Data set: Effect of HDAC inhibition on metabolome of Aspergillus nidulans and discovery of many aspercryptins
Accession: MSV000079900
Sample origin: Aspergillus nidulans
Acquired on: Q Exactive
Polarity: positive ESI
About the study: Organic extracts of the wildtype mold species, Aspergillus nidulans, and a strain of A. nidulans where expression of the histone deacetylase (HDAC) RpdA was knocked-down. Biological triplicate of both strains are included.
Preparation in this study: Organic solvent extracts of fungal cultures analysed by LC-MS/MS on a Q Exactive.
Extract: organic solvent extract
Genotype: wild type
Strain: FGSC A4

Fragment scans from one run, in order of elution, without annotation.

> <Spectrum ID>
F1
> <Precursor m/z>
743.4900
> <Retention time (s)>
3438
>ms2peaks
m/z=86.097, ab=4.3; m/z=114.128, ab=28.2; m/z=184.073, ab=100.0;
m/z=243.134, ab=4.1; m/z=298.249, ab=5.1; m/z=299.233, ab=14.7;
m/z=440.348, ab=4.4; m/z=601.518, ab=9.5; m/z=602.522, ab=5.1

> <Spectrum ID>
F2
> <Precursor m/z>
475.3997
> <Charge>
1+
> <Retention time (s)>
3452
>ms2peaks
m/z=153.003, ab=13.6; m/z=155.019, ab=16.5; m/z=171.014, ab=100.0;
m/z=221.102, ab=9.1; m/z=223.118, ab=16.2; m/z=239.113, ab=60.3;
m/z=307.263, ab=4.9; m/z=391.306, ab=34.4; m/z=407.301, ab=7.2;
m/z=475.400, ab=33.7

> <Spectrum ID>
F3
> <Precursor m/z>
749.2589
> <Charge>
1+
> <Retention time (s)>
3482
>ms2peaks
m/z=89.060, ab=4.7; m/z=184.073, ab=17.8; m/z=185.077, ab=4.0;
m/z=313.070, ab=5.1; m/z=323.128, ab=32.9; m/z=335.128, ab=12.9;
m/z=341.065, ab=26.1; m/z=359.076, ab=100.0; m/z=391.190, ab=48.1

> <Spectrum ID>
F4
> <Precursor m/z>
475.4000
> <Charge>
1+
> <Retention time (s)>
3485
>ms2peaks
m/z=153.003, ab=9.9; m/z=155.019, ab=15.5; m/z=171.014, ab=100.0;
m/z=221.102, ab=5.1; m/z=223.118, ab=16.2; m/z=239.113, ab=61.2;
m/z=307.263, ab=9.8; m/z=391.306, ab=32.9; m/z=407.301, ab=7.4;
m/z=475.400, ab=34.5

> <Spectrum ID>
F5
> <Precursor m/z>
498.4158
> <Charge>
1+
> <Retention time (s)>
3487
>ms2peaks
m/z=89.060, ab=6.1; m/z=133.086, ab=4.0; m/z=153.003, ab=16.7;
m/z=155.019, ab=16.6; m/z=171.014, ab=100.0; m/z=221.102, ab=10.2;
m/z=223.118, ab=14.0; m/z=239.113, ab=51.4; m/z=391.306, ab=28.0;
m/z=407.301, ab=6.8; m/z=475.400, ab=22.4

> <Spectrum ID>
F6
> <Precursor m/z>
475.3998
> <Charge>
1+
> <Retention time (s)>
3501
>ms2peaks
m/z=153.003, ab=14.3; m/z=155.019, ab=16.4; m/z=171.014, ab=100.0;
m/z=221.102, ab=10.0; m/z=223.118, ab=15.7; m/z=239.113, ab=60.1;
m/z=307.263, ab=13.1; m/z=308.266, ab=4.6; m/z=391.306, ab=34.4;
m/z=407.301, ab=7.6; m/z=475.400, ab=35.4

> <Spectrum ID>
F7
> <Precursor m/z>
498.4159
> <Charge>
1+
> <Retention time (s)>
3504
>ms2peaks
m/z=153.003, ab=16.3; m/z=155.019, ab=17.5; m/z=171.014, ab=100.0;
m/z=221.102, ab=9.1; m/z=223.118, ab=13.8; m/z=239.113, ab=51.2;
m/z=391.306, ab=29.3; m/z=407.301, ab=5.7; m/z=475.400, ab=23.7

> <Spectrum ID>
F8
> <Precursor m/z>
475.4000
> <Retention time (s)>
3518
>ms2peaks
m/z=107.086, ab=4.6; m/z=153.003, ab=14.1; m/z=155.019, ab=14.3;
m/z=171.014, ab=100.0; m/z=221.102, ab=11.3; m/z=223.118, ab=16.9;
m/z=239.113, ab=60.9; m/z=307.263, ab=19.5; m/z=308.267, ab=5.4;
m/z=362.188, ab=19.8; m/z=363.191, ab=6.7; m/z=391.306, ab=34.4;
m/z=401.305, ab=5.9; m/z=407.300, ab=8.4; m/z=418.250, ab=7.2;
m/z=425.305, ab=4.1; m/z=443.316, ab=4.1; m/z=457.332, ab=4.8;
m/z=475.400, ab=36.4

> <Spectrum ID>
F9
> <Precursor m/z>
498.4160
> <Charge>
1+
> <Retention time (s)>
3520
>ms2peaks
m/z=59.061, ab=7.3; m/z=153.003, ab=15.6; m/z=155.019, ab=14.5;
m/z=171.014, ab=100.0; m/z=221.102, ab=9.3; m/z=223.118, ab=13.9;
m/z=239.113, ab=51.4; m/z=391.306, ab=28.5; m/z=407.301, ab=6.1;
m/z=475.400, ab=23.7

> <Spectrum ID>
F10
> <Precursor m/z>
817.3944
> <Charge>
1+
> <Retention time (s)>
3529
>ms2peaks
m/z=323.127, ab=40.1; m/z=335.127, ab=15.8; m/z=391.190, ab=100.0;
m/z=392.193, ab=8.7

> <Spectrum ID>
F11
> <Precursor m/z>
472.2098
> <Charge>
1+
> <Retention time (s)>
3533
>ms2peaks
m/z=362.112, ab=100.0; m/z=363.119, ab=25.6; m/z=431.183, ab=20.2

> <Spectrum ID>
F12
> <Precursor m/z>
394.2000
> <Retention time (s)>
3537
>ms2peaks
m/z=69.071, ab=12.5; m/z=324.131, ab=13.8; m/z=325.134, ab=35.4;
m/z=326.136, ab=4.9; m/z=336.131, ab=29.8; m/z=337.133, ab=100.0;
m/z=338.136, ab=14.1; m/z=350.146, ab=6.7; m/z=351.149, ab=28.9;
m/z=352.152, ab=4.3; m/z=394.199, ab=65.8
